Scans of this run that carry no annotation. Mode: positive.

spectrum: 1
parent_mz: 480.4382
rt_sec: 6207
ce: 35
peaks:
[463.3268, 44]
[462.3530, 99]
[448.9988, 25]
[444.9581, 16]
[435.2267, 40]
[423.3797, 23]
[422.3094, 32]
[421.2784, 41]
[420.2182, 100]
[406.1821, 20]
[392.3531, 42]
[381.3262, 21]
[378.2655, 23]
[364.3187, 14]
[350.0024, 32]
[347.3867, 14]
[278.2420, 16]
[142.8835, 16]

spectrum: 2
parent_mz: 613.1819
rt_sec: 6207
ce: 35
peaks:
[595.4971, 42]
[594.7438, 33]
[569.5012, 22]
[555.5089, 43]
[553.2267, 37]
[525.5580, 17]
[524.7717, 16]
[496.6777, 23]
[453.2462, 15]
[412.7446, 21]
[358.1328, 100]
[357.1111, 63]
[356.1489, 63]
[355.1224, 24]
[308.7821, 15]
[269.0543, 26]
[268.1041, 43]
[209.0933, 17]

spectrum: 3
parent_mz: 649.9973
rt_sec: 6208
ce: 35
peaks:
[632.5057, 10]
[631.4223, 32]
[605.2850, 6]
[594.1058, 5]
[593.2766, 100]
[591.4752, 11]
[589.5573, 29]
[587.4012, 5]
[575.4152, 11]
[561.4036, 13]
[537.3126, 16]
[519.3347, 6]
[477.3412, 5]
[475.2217, 6]
[461.3995, 7]
[443.2416, 5]
[387.2654, 8]
[363.1412, 5]

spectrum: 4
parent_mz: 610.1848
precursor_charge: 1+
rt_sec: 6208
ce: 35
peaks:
[593.3878, 8]
[592.4169, 8]
[577.7345, 6]
[551.1130, 6]
[523.1486, 5]
[489.5659, 5]
[481.3221, 5]
[479.1946, 5]
[439.2336, 4]
[356.0684, 100]
[355.0594, 65]
[297.3558, 7]
[283.3396, 28]
[281.9705, 9]
[280.8899, 7]
[268.0813, 12]
[267.0678, 17]
[221.0544, 6]

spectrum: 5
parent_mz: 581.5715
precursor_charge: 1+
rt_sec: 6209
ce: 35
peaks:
[563.3803, 100]
[545.3317, 27]
[535.5623, 16]
[523.3631, 36]
[521.4471, 70]
[520.7342, 16]
[519.3646, 16]
[507.2872, 30]
[493.4386, 27]
[477.3047, 18]
[449.3206, 21]
[423.3433, 17]
[407.2590, 22]
[393.2767, 26]
[379.3280, 16]
[351.0546, 16]
[335.1945, 24]
[323.2529, 15]

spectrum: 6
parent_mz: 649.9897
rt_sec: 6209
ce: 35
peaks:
[632.5991, 13]
[631.3731, 50]
[603.4240, 9]
[594.4376, 10]
[593.3898, 100]
[592.7574, 18]
[591.4728, 17]
[589.4698, 36]
[587.5666, 10]
[575.4337, 11]
[561.5263, 12]
[537.2251, 30]
[519.3283, 9]
[489.4501, 8]
[461.5212, 9]
[443.2509, 9]
[419.3387, 7]
[387.1892, 12]

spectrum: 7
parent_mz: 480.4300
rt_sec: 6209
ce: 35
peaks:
[463.3311, 52]
[462.4226, 100]
[448.8418, 22]
[445.2981, 22]
[423.2827, 27]
[422.2806, 36]
[421.3306, 13]
[420.1639, 89]
[418.3312, 23]
[393.1409, 16]
[379.2998, 16]
[377.1881, 15]
[375.0193, 16]
[350.2610, 14]
[293.1467, 14]
[267.1273, 22]
[168.9559, 17]
[155.1876, 14]

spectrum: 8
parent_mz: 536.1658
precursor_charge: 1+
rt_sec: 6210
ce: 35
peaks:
[520.8617, 55]
[519.5014, 21]
[504.9328, 31]
[503.9942, 4]
[479.3941, 4]
[477.4559, 7]
[449.3929, 5]
[283.1174, 29]
[282.2277, 43]
[281.2403, 100]

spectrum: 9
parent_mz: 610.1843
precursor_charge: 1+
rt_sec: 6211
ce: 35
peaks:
[593.3248, 12]
[592.5670, 7]
[577.8746, 11]
[561.3715, 5]
[523.1343, 5]
[437.0860, 5]
[372.0844, 4]
[370.8829, 6]
[356.1641, 100]
[355.0789, 76]
[285.8551, 4]
[283.2781, 19]
[282.1235, 8]
[281.1512, 9]
[268.0013, 22]
[266.9914, 25]
[222.0357, 5]
[221.1040, 9]

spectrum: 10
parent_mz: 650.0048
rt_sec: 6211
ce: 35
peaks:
[632.5607, 16]
[631.4559, 40]
[594.3594, 8]
[593.2928, 100]
[592.6027, 15]
[591.6242, 13]
[590.8503, 10]
[589.5936, 30]
[575.5016, 13]
[561.4529, 13]
[547.2369, 7]
[537.2156, 15]
[531.4120, 6]
[491.3978, 6]
[475.3655, 9]
[419.3967, 6]
[403.1524, 7]
[387.2533, 10]

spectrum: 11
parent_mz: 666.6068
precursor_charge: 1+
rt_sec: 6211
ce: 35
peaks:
[649.3763, 27]
[648.3738, 100]
[635.2027, 16]
[630.2094, 20]
[617.3704, 18]
[610.2947, 20]
[608.1293, 15]
[606.4716, 21]
[604.4012, 16]
[592.3956, 40]
[578.4527, 17]
[554.4473, 15]
[548.4343, 14]
[521.5193, 16]
[480.2779, 14]
[477.4315, 20]
[452.2429, 23]
[450.4081, 15]

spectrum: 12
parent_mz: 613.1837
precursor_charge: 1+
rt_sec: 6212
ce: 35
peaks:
[595.4504, 100]
[594.4048, 23]
[569.4752, 15]
[525.4628, 14]
[505.3897, 14]
[425.4633, 22]
[423.3010, 13]
[409.3317, 16]
[367.2543, 19]
[358.1129, 84]
[357.1065, 94]
[356.0743, 89]
[355.2349, 41]
[283.0319, 24]
[269.9529, 26]
[269.1027, 22]
[267.0013, 15]
[221.0814, 14]

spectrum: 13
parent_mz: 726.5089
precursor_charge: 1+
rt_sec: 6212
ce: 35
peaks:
[709.3231, 39]
[708.6415, 93]
[707.9317, 57]
[695.3409, 100]
[680.2997, 30]
[667.6510, 28]
[666.4366, 49]
[647.3458, 68]
[568.4910, 26]
[548.8822, 22]
[542.0722, 28]
[525.1808, 25]
[514.4875, 21]
[506.3851, 26]
[480.3979, 24]
[424.1964, 22]
[377.0964, 23]
[308.0997, 23]

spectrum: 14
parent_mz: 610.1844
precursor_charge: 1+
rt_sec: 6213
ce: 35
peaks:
[593.5104, 7]
[565.3546, 4]
[553.4844, 4]
[523.2963, 6]
[356.0260, 100]
[355.0045, 56]
[311.1982, 6]
[297.3617, 5]
[296.2593, 9]
[283.2636, 16]
[282.1429, 6]
[280.9934, 8]
[268.0818, 10]
[267.0891, 17]

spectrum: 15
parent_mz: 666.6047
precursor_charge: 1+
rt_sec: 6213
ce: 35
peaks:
[649.2536, 35]
[648.3937, 100]
[610.4169, 59]
[608.5303, 22]
[606.3663, 77]
[589.4854, 25]
[578.5602, 62]
[554.2736, 26]
[538.2809, 22]
[494.4586, 32]
[490.4735, 23]
[478.1943, 38]
[477.2356, 33]
[476.3885, 23]
[436.7825, 26]
[363.4053, 31]
[311.3280, 53]
[283.3292, 32]

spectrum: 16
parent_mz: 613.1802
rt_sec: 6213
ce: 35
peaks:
[595.3704, 64]
[594.4740, 40]
[580.5524, 13]
[577.5224, 16]
[569.5278, 13]
[555.4954, 31]
[554.6339, 13]
[545.3990, 13]
[527.2167, 13]
[525.4385, 35]
[439.1836, 16]
[358.1599, 100]
[357.0670, 81]
[356.1039, 79]
[355.0856, 33]
[283.0366, 21]
[270.0884, 14]
[268.1540, 18]

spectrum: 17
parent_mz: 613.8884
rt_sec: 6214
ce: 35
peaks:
[595.5253, 19]
[553.3360, 13]
[539.2651, 8]
[525.2704, 8]
[467.2098, 10]
[381.3190, 11]
[373.9739, 9]
[358.0641, 100]
[357.0771, 91]
[356.0029, 77]
[355.0862, 30]
[283.1127, 17]
[281.9842, 12]
[270.1174, 12]
[269.0352, 17]
[268.0593, 13]
[267.2012, 16]
[237.2701, 8]

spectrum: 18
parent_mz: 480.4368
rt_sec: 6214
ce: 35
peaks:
[463.2495, 29]
[462.3202, 100]
[448.6803, 12]
[423.7977, 11]
[422.2990, 39]
[420.3264, 48]
[406.2345, 10]
[393.2657, 15]
[392.3091, 11]
[391.3137, 11]
[378.2450, 11]
[367.4040, 10]
[366.4502, 13]
[348.3712, 9]
[339.7271, 10]
[306.3521, 10]
[293.2023, 17]
[256.8216, 9]

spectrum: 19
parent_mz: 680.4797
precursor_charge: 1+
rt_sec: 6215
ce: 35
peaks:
[662.2652, 100]
[649.5928, 8]
[631.3788, 20]
[624.4933, 8]
[622.4982, 17]
[620.4637, 28]
[619.1225, 8]
[617.6142, 9]
[613.4263, 13]
[606.4001, 18]
[592.7550, 17]
[564.3171, 13]
[562.3115, 8]
[536.7274, 8]
[508.3679, 9]
[488.7732, 8]
[421.2449, 7]
[407.3004, 7]

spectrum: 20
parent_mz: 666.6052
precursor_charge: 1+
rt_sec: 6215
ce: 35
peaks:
[649.3895, 28]
[648.4800, 96]
[635.0464, 23]
[617.3295, 45]
[610.2337, 28]
[606.3777, 100]
[603.4415, 20]
[592.4758, 25]
[567.4485, 22]
[560.7109, 26]
[536.4597, 27]
[534.4760, 28]
[507.7313, 19]
[464.1763, 24]
[445.9286, 20]
[438.2681, 24]
[324.2678, 21]
[311.2714, 71]

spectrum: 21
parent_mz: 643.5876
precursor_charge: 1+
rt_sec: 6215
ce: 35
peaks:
[626.2621, 25]
[625.3790, 85]
[613.4636, 16]
[599.5583, 22]
[597.5479, 15]
[585.7193, 100]
[583.4791, 57]
[581.5380, 22]
[569.3762, 28]
[556.6603, 14]
[555.5634, 68]
[543.3049, 30]
[513.2016, 28]
[431.1803, 14]
[395.3036, 18]
[381.1902, 14]
[335.3203, 19]
[223.1411, 15]

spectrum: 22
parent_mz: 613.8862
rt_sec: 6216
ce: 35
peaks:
[596.1111, 7]
[595.1633, 11]
[553.1660, 10]
[539.3637, 8]
[525.4598, 7]
[441.2210, 7]
[425.4171, 8]
[358.1155, 100]
[357.0399, 88]
[356.1144, 71]
[355.0509, 34]
[283.1319, 7]
[281.0638, 9]
[270.0454, 9]
[268.9949, 14]
[268.0877, 22]
[267.0022, 18]
[221.0850, 7]

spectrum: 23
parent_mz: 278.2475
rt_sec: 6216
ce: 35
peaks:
[260.1794, 41]
[250.2904, 70]
[235.7487, 19]
[194.1557, 14]
[180.1216, 22]
[166.1517, 35]
[151.9744, 49]
[149.0871, 10]
[138.0634, 36]
[124.0835, 64]
[122.9745, 10]
[121.0660, 11]
[110.0538, 100]
[108.9461, 14]
[106.0038, 11]
[95.0141, 24]
[81.8863, 32]
[80.9074, 10]

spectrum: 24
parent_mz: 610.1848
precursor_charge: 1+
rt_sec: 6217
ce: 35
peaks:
[594.5789, 7]
[593.6699, 9]
[579.0787, 10]
[551.4827, 9]
[523.1298, 7]
[463.3317, 5]
[372.9968, 6]
[357.1728, 100]
[356.0919, 33]
[355.1141, 50]
[284.1829, 4]
[283.0753, 19]
[282.1289, 10]
[281.1612, 7]
[269.0134, 17]
[267.9101, 4]
[267.0042, 22]
[221.0873, 9]

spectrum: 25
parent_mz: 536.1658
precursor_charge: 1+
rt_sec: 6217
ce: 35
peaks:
[518.8651, 100]
[517.3765, 14]
[502.8706, 61]
[477.3640, 8]
[475.4654, 8]
[447.3575, 4]
[298.7589, 6]
[281.1304, 99]

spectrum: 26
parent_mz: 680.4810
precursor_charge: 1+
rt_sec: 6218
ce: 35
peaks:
[663.3869, 48]
[662.5576, 100]
[661.9177, 71]
[648.6853, 37]
[646.3464, 55]
[644.4974, 42]
[634.3876, 62]
[621.2795, 34]
[620.3852, 98]
[613.2005, 40]
[606.4474, 78]
[563.4525, 49]
[550.7609, 34]
[506.4767, 55]
[494.5444, 38]
[491.3273, 50]
[490.5652, 35]
[476.3909, 42]

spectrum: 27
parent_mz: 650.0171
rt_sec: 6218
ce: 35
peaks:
[632.5389, 11]
[631.4250, 43]
[593.3105, 100]
[591.5203, 20]
[589.5443, 40]
[575.3478, 14]
[561.4373, 11]
[537.4738, 24]
[533.6324, 6]
[519.1912, 6]
[517.4953, 6]
[503.5170, 8]
[491.4428, 6]
[477.3664, 12]
[463.3929, 9]
[461.4417, 8]
[419.2095, 8]
[387.2806, 11]

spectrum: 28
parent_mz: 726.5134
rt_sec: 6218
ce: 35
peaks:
[709.4911, 25]
[708.2866, 38]
[695.2922, 100]
[690.4996, 19]
[682.6702, 21]
[681.3438, 33]
[680.2814, 27]
[666.7078, 19]
[660.8807, 18]
[658.6157, 22]
[647.3986, 17]
[638.5803, 23]
[625.3300, 22]
[492.4210, 18]
[453.3741, 17]
[405.1763, 21]
[279.2490, 27]
[263.1977, 17]

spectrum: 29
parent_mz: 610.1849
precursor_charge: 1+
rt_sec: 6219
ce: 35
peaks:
[594.5017, 17]
[593.5258, 9]
[562.1229, 6]
[552.3907, 6]
[523.3693, 6]
[491.2534, 6]
[423.5175, 5]
[373.1441, 9]
[363.2185, 6]
[357.1407, 100]
[356.1400, 35]
[355.1010, 63]
[283.1733, 22]
[282.2480, 11]
[281.2095, 5]
[269.0677, 15]
[267.0414, 25]
[221.0165, 6]

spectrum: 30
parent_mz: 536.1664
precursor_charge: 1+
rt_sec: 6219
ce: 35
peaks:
[518.9650, 79]
[518.3600, 19]
[517.4905, 18]
[502.9268, 54]
[477.4344, 10]
[475.3140, 14]
[447.3238, 5]
[403.1271, 4]
[298.7369, 6]
[281.0609, 100]

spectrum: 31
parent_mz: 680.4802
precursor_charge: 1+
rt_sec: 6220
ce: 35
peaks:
[662.5637, 100]
[648.4960, 29]
[634.6050, 19]
[631.3008, 22]
[622.6095, 32]
[621.6821, 24]
[620.4964, 81]
[619.6262, 27]
[617.3572, 25]
[606.2681, 52]
[592.3599, 30]
[590.5640, 19]
[568.2869, 19]
[547.3040, 30]
[530.4977, 22]
[424.3616, 18]
[406.3219, 23]
[351.1946, 18]

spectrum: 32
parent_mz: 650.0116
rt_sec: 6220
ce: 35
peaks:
[632.5578, 15]
[631.5897, 37]
[613.2558, 10]
[603.5709, 7]
[593.2036, 100]
[591.4601, 13]
[589.4933, 35]
[587.5295, 7]
[575.4528, 11]
[561.6180, 10]
[545.6220, 8]
[537.2627, 18]
[535.3757, 7]
[533.4012, 7]
[519.4731, 8]
[517.4678, 9]
[475.4484, 7]
[461.3481, 8]

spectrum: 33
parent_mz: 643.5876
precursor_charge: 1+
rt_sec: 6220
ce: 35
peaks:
[625.4596, 94]
[599.5702, 24]
[585.5605, 100]
[583.4487, 22]
[555.5719, 80]
[543.5851, 19]
[541.3622, 19]
[513.5445, 23]
[489.5401, 14]
[485.4012, 14]
[429.3304, 14]
[427.2000, 14]
[399.2534, 13]
[381.0988, 18]
[339.1555, 23]
[335.1453, 16]
[293.2805, 17]
[235.2127, 16]

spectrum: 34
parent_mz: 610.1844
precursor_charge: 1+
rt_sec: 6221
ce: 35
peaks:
[594.4913, 11]
[593.5112, 13]
[578.9864, 8]
[551.4482, 10]
[373.1401, 6]
[357.1263, 100]
[356.1848, 36]
[355.0630, 42]
[283.2438, 13]
[281.9289, 4]
[269.1086, 6]
[268.0458, 9]
[267.0594, 15]
[251.0092, 7]

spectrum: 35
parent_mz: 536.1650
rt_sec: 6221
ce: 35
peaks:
[518.7555, 100]
[517.4332, 21]
[503.0034, 66]
[477.3271, 9]
[475.4306, 10]
[447.4382, 6]
[298.7380, 8]
[281.0276, 88]

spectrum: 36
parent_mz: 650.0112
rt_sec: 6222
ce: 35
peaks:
[631.4494, 59]
[617.3694, 7]
[605.6253, 7]
[603.4199, 10]
[593.2615, 100]
[591.4010, 22]
[589.4141, 57]
[575.2183, 9]
[561.4639, 14]
[559.2837, 7]
[547.4410, 13]
[537.3021, 11]
[519.2322, 7]
[461.4352, 13]
[427.3227, 10]
[419.4528, 8]
[403.3553, 9]
[311.1351, 7]

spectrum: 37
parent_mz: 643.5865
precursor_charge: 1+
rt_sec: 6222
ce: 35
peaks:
[626.4771, 17]
[625.4300, 100]
[611.2855, 16]
[599.5499, 65]
[597.1705, 21]
[585.4699, 61]
[583.3862, 45]
[569.4341, 28]
[555.5932, 77]
[527.5346, 17]
[513.3373, 20]
[511.3643, 24]
[485.4290, 17]
[455.3115, 18]
[416.0327, 15]
[395.2142, 18]
[367.2050, 15]
[351.3740, 20]

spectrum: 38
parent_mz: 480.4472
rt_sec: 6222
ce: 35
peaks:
[463.3495, 39]
[462.3669, 100]
[449.1356, 23]
[445.1932, 28]
[435.1955, 11]
[422.3041, 26]
[421.1059, 12]
[420.1723, 60]
[418.1524, 11]
[393.3955, 11]
[392.4350, 27]
[349.7866, 12]
[337.2709, 11]
[322.2648, 13]
[308.3685, 11]
[305.0673, 10]
[279.3204, 16]
[181.1225, 13]

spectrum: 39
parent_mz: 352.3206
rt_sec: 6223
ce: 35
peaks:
[335.4001, 100]
[334.3089, 37]
[317.2723, 5]
[294.2103, 7]
[292.0883, 4]
[264.2758, 6]

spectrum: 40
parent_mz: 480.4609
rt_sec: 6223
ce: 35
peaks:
[463.2007, 58]
[462.3410, 100]
[445.3962, 48]
[434.2933, 44]
[422.3441, 48]
[421.2906, 27]
[420.3684, 90]
[418.8877, 27]
[416.9810, 51]
[392.4166, 42]
[380.3694, 24]
[365.2939, 21]
[350.1888, 26]
[335.3853, 26]
[325.1980, 30]
[308.3091, 27]
[239.2259, 24]
[236.2314, 26]

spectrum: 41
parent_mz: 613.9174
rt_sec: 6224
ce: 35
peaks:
[596.3985, 12]
[595.4122, 20]
[555.4294, 19]
[553.4451, 13]
[539.3802, 10]
[525.2255, 19]
[455.3099, 13]
[441.1313, 10]
[409.3312, 11]
[367.3372, 11]
[358.1470, 100]
[357.0985, 89]
[356.0743, 85]
[355.0624, 41]
[283.1607, 11]
[270.1045, 12]
[269.0101, 29]
[267.0065, 20]

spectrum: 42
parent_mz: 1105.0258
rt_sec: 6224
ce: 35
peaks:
[1087.7034, 37]
[1086.4308, 87]
[1046.0077, 59]
[1044.6425, 100]
[995.0164, 59]
[984.5175, 49]
[958.5704, 86]
[942.9810, 34]
[874.8473, 46]
[815.6576, 41]
[799.7608, 69]
[786.6698, 46]
[757.2700, 34]
[596.3373, 46]
[520.1947, 41]
[511.4927, 39]
[469.4225, 48]
[442.4397, 34]

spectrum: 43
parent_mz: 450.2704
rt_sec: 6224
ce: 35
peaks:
[433.4107, 10]
[432.2881, 100]
[418.9846, 9]
[414.2612, 9]
[406.2744, 21]
[404.2927, 27]
[392.3705, 50]
[391.4586, 16]
[390.3374, 27]
[388.3361, 19]
[362.2964, 25]
[360.3571, 19]
[350.2932, 12]
[348.2704, 11]
[346.2915, 12]
[300.9695, 12]
[222.0764, 11]
[179.1164, 9]

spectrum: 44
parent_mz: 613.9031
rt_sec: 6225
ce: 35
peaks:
[596.2497, 16]
[595.3802, 27]
[553.3721, 10]
[525.2880, 16]
[483.2856, 15]
[425.3007, 11]
[374.0862, 11]
[367.3741, 10]
[358.0515, 100]
[357.0411, 90]
[356.1241, 73]
[355.0439, 45]
[295.2243, 9]
[283.1424, 14]
[269.0939, 15]
[267.9035, 17]
[267.0786, 11]
[220.9936, 11]

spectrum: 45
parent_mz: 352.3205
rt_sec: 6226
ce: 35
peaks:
[335.4006, 100]
[334.2694, 42]
[294.0860, 4]

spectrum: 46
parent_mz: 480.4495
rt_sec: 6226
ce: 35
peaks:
[463.5041, 24]
[462.5130, 100]
[449.2974, 14]
[444.8521, 9]
[434.3890, 14]
[423.3430, 30]
[422.1763, 36]
[420.2960, 29]
[419.0844, 10]
[416.8792, 10]
[406.3286, 13]
[395.0351, 12]
[393.2262, 17]
[378.3229, 12]
[309.2377, 14]
[295.6942, 10]
[243.0169, 9]
[236.0709, 11]

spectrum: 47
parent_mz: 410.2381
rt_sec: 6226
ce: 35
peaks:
[392.9796, 22]
[392.1195, 100]
[390.9037, 21]
[387.0052, 10]
[380.4432, 7]
[373.2196, 8]
[364.2201, 7]
[352.0873, 17]
[351.0672, 15]
[348.3845, 13]
[325.0612, 5]
[324.3413, 6]
[311.7369, 6]
[275.1754, 6]
[223.9361, 13]
[221.0049, 6]
[188.2153, 14]
[156.9643, 6]

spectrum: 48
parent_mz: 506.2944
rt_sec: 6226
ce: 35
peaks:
[488.4487, 100]
[487.3814, 11]
[475.1024, 11]
[470.8744, 30]
[462.3677, 11]
[448.4584, 40]
[447.4532, 27]
[446.4923, 32]
[445.4970, 29]
[443.4536, 16]
[439.0751, 12]
[432.2079, 23]
[418.2780, 26]
[417.3021, 16]
[406.2842, 14]
[405.4632, 14]
[389.2561, 11]
[155.0685, 14]

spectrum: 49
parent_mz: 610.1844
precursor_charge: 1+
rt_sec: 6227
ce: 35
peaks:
[591.5035, 5]
[355.0192, 100]
[296.3591, 7]
[281.0393, 9]
[266.9648, 18]
[221.0503, 5]

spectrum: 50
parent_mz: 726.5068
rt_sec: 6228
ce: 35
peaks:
[709.4263, 42]
[708.6563, 24]
[708.0523, 39]
[695.3266, 100]
[682.8090, 21]
[681.3013, 36]
[672.7255, 20]
[666.6498, 39]
[665.9321, 24]
[642.8132, 17]
[638.4133, 24]
[634.9807, 27]
[593.9677, 36]
[575.1234, 17]
[512.1897, 17]
[417.2349, 16]
[378.1991, 17]
[353.2208, 16]

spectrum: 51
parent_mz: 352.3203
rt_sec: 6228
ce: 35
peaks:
[335.3776, 100]
[334.2858, 40]
[317.2651, 8]
[294.1657, 7]

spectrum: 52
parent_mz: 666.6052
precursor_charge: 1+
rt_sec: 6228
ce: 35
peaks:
[649.5934, 100]
[623.2458, 27]
[621.3270, 31]
[609.5281, 22]
[607.4666, 98]
[593.3420, 47]
[579.3396, 31]
[565.3029, 28]
[537.2491, 37]
[535.2090, 48]
[521.4379, 29]
[515.8649, 22]
[495.1730, 31]
[423.1602, 23]
[394.4736, 21]
[363.2330, 29]
[349.3216, 32]
[311.2333, 43]

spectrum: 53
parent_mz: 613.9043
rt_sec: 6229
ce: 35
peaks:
[595.4115, 29]
[579.5135, 22]
[555.3621, 20]
[553.4178, 20]
[513.3770, 12]
[483.3289, 18]
[481.1550, 11]
[399.2010, 10]
[365.1163, 9]
[358.0123, 100]
[357.0353, 73]
[356.0692, 70]
[355.0533, 30]
[353.1885, 9]
[309.1430, 12]
[283.2896, 10]
[269.0961, 16]
[267.1246, 18]

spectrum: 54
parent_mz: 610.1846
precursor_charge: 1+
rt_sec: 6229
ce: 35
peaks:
[592.5935, 6]
[591.5159, 11]
[371.0175, 4]
[355.0088, 100]
[296.3013, 11]
[281.0001, 8]
[267.0570, 24]

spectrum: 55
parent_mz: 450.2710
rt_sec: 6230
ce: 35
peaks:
[433.3590, 19]
[432.3800, 100]
[431.3920, 43]
[421.1781, 9]
[415.3211, 10]
[393.2746, 7]
[392.3354, 61]
[391.3059, 15]
[390.3424, 26]
[387.0743, 27]
[374.3903, 8]
[362.3272, 16]
[338.1553, 9]
[335.2258, 7]
[332.3551, 7]
[278.2323, 12]
[197.1827, 14]
[149.0682, 12]

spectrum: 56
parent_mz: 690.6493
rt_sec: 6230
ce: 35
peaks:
[673.4670, 23]
[672.5958, 100]
[659.5320, 10]
[656.5473, 11]
[644.6076, 16]
[633.5369, 23]
[632.3862, 35]
[630.4104, 76]
[628.5662, 32]
[616.5382, 15]
[614.9907, 19]
[602.7778, 16]
[602.0850, 19]
[560.5837, 15]
[490.2902, 21]
[462.3795, 12]
[359.1148, 12]
[223.9826, 12]

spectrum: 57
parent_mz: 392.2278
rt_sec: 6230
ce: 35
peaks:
[375.0211, 11]
[374.1970, 100]
[373.2921, 83]
[361.3354, 10]
[346.3141, 36]
[341.0498, 9]
[333.2516, 69]
[332.2845, 9]
[330.1900, 25]
[320.3226, 20]
[307.1529, 8]
[296.9684, 12]
[291.1810, 18]
[290.0228, 12]
[279.9782, 17]
[229.2542, 9]
[144.9576, 11]
[121.1010, 10]

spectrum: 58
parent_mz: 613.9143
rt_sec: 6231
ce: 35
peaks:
[595.4351, 45]
[569.5137, 13]
[555.5092, 22]
[553.2444, 37]
[539.3366, 17]
[525.1797, 21]
[483.3297, 14]
[441.2824, 19]
[367.2932, 15]
[358.1177, 100]
[357.0792, 92]
[356.0941, 68]
[355.1744, 45]
[293.1501, 13]
[269.9956, 12]
[269.1091, 19]
[268.0489, 15]
[266.9761, 17]

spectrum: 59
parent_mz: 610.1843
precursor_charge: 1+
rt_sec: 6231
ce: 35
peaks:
[591.2741, 7]
[370.9924, 6]
[354.9998, 100]
[281.0900, 8]
[267.0516, 21]
[221.1353, 6]

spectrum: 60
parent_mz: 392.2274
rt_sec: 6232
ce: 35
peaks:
[374.3230, 100]
[352.2894, 14]
[348.2747, 38]
[335.8669, 9]
[333.3817, 54]
[332.2710, 19]
[317.9721, 8]
[316.3513, 12]
[303.2836, 9]
[290.1018, 13]
[275.8522, 10]
[266.2993, 8]
[253.8149, 9]
[236.2476, 8]
[207.1078, 8]
[164.0900, 9]
[144.9290, 13]
[133.1641, 11]

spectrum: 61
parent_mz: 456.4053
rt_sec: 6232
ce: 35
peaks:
[439.4016, 64]
[438.2274, 40]
[425.2696, 29]
[424.4323, 12]
[410.2791, 15]
[407.2497, 43]
[400.4088, 100]
[396.0707, 14]
[389.1547, 13]
[365.3528, 15]
[330.1398, 9]
[316.1288, 15]
[315.3153, 27]
[282.3495, 11]
[276.1419, 30]
[261.0094, 9]
[259.2458, 10]
[208.9143, 12]

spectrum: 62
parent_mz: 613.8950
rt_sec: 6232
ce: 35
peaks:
[595.3438, 41]
[579.9595, 15]
[555.2514, 19]
[553.3301, 31]
[551.4654, 13]
[539.3641, 15]
[525.2469, 21]
[483.3016, 11]
[481.2319, 16]
[358.1093, 100]
[357.0677, 98]
[356.1269, 80]
[355.1231, 62]
[284.1755, 12]
[269.1292, 12]
[268.0672, 12]
[267.1176, 33]
[221.1194, 11]

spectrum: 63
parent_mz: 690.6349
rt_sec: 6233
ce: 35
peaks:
[673.5587, 36]
[672.5154, 100]
[641.5903, 9]
[632.5511, 30]
[631.5462, 13]
[630.4260, 77]
[628.7033, 16]
[616.3991, 12]
[602.8759, 23]
[601.8550, 20]
[590.5817, 10]
[576.5977, 10]
[560.3221, 17]
[537.9366, 11]
[506.4329, 10]
[502.3174, 17]
[478.2723, 13]
[249.0327, 12]

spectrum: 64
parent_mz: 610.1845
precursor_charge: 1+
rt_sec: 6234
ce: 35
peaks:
[593.3996, 12]
[592.4953, 12]
[579.2404, 8]
[561.0988, 11]
[553.2557, 9]
[551.3478, 15]
[550.2737, 9]
[523.2790, 6]
[371.3917, 9]
[356.0734, 100]
[355.0456, 81]
[296.8784, 11]
[284.7589, 5]
[283.2710, 27]
[282.0734, 7]
[281.1376, 10]
[268.0327, 16]
[267.0037, 16]

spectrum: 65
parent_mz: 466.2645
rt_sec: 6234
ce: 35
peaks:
[449.1935, 13]
[448.3548, 100]
[429.6732, 14]
[417.0496, 15]
[412.7936, 13]
[408.3882, 28]
[407.4412, 17]
[406.1182, 48]
[404.3634, 18]
[378.3004, 16]
[377.4542, 21]
[364.4163, 13]
[348.0417, 14]
[334.1027, 12]
[322.0965, 15]
[308.3353, 17]
[248.0974, 19]
[238.9034, 24]

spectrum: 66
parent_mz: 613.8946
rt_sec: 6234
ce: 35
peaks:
[595.6168, 30]
[579.8108, 16]
[555.5259, 19]
[553.4016, 20]
[539.2924, 13]
[525.3337, 18]
[509.2886, 11]
[483.3855, 10]
[441.2409, 15]
[425.2833, 13]
[381.2333, 10]
[358.0987, 100]
[357.0773, 90]
[356.0853, 65]
[355.0708, 35]
[281.0411, 11]
[269.0878, 11]
[266.9682, 16]

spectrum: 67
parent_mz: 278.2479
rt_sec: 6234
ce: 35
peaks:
[261.2539, 11]
[260.1976, 50]
[236.2038, 31]
[232.1928, 10]
[222.1725, 14]
[208.1355, 11]
[194.2235, 14]
[180.1551, 28]
[166.0712, 35]
[151.9667, 37]
[138.0751, 32]
[123.9772, 73]
[121.0917, 13]
[110.0759, 100]
[109.0172, 10]
[94.9840, 14]
[82.0079, 19]
[81.0103, 9]

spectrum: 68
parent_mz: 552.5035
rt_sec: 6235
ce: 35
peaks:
[535.3205, 64]
[534.3246, 100]
[521.2989, 55]
[506.4084, 37]
[503.2812, 25]
[496.3235, 76]
[495.2793, 29]
[494.1935, 25]
[493.5006, 39]
[492.3586, 77]
[485.2102, 50]
[478.1624, 35]
[465.1226, 22]
[464.2509, 53]
[446.5357, 23]
[420.4158, 23]
[406.2590, 22]
[367.2913, 31]

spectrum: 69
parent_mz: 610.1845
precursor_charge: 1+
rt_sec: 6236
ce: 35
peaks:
[593.3791, 23]
[592.3531, 12]
[565.2884, 8]
[553.2664, 17]
[551.4881, 11]
[479.3605, 13]
[453.5571, 10]
[356.1580, 98]
[355.1395, 100]
[311.3640, 10]
[309.1486, 8]
[297.3644, 9]
[283.2568, 37]
[282.0312, 11]
[281.1682, 9]
[268.0842, 23]
[267.0471, 30]
[221.2107, 10]

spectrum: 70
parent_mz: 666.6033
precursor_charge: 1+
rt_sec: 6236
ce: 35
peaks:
[649.4677, 18]
[648.4893, 100]
[636.7006, 19]
[631.4562, 23]
[617.3385, 53]
[610.3047, 17]
[608.5919, 28]
[607.2806, 27]
[606.4796, 73]
[592.2808, 23]
[585.6041, 16]
[536.3356, 20]
[492.4946, 24]
[390.4231, 17]
[349.0775, 17]
[337.1158, 17]
[311.2305, 26]
[253.0334, 18]

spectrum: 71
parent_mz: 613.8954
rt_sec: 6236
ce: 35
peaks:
[596.4568, 22]
[595.5179, 33]
[553.3363, 34]
[539.3373, 25]
[525.3581, 18]
[483.2783, 23]
[481.4191, 15]
[465.1428, 12]
[441.1537, 21]
[358.1612, 100]
[356.9881, 96]
[356.0513, 92]
[355.0799, 42]
[337.1578, 12]
[283.0602, 16]
[269.2336, 12]
[268.0530, 16]
[267.0852, 14]

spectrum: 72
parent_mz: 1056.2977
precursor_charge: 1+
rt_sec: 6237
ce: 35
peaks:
[1037.7454, 92]
[1010.7693, 22]
[999.0233, 29]
[997.6985, 48]
[995.6554, 100]
[981.4636, 41]
[955.6052, 18]
[925.4904, 20]
[883.5481, 18]
[881.8121, 24]
[869.6281, 48]
[849.6141, 20]
[797.7568, 20]
[755.9762, 22]
[717.5050, 18]
[660.4442, 22]
[542.2727, 23]
[436.8421, 19]

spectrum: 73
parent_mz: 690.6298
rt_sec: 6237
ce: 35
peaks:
[673.3956, 34]
[672.5671, 100]
[654.5786, 16]
[646.5655, 12]
[632.5717, 66]
[630.4697, 94]
[616.4969, 17]
[602.8249, 19]
[602.0768, 20]
[588.5260, 15]
[574.5411, 13]
[560.3235, 27]
[518.5414, 11]
[515.1915, 12]
[504.4426, 14]
[473.2264, 13]
[394.1483, 17]
[309.3186, 15]

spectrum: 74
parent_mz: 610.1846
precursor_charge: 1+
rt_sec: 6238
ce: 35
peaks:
[593.4942, 22]
[592.5272, 10]
[579.1441, 9]
[575.1141, 9]
[565.2026, 6]
[561.4138, 9]
[553.2462, 17]
[551.4263, 12]
[523.4677, 9]
[439.2413, 6]
[356.1653, 100]
[355.0455, 72]
[311.2910, 10]
[296.2055, 14]
[283.2954, 30]
[281.0898, 14]
[268.0271, 18]
[267.0981, 27]

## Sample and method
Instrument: LTQ-FT (Thermo Fisher Scientific)
This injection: a blank or control run
Title: LC-MS analysis of parsley
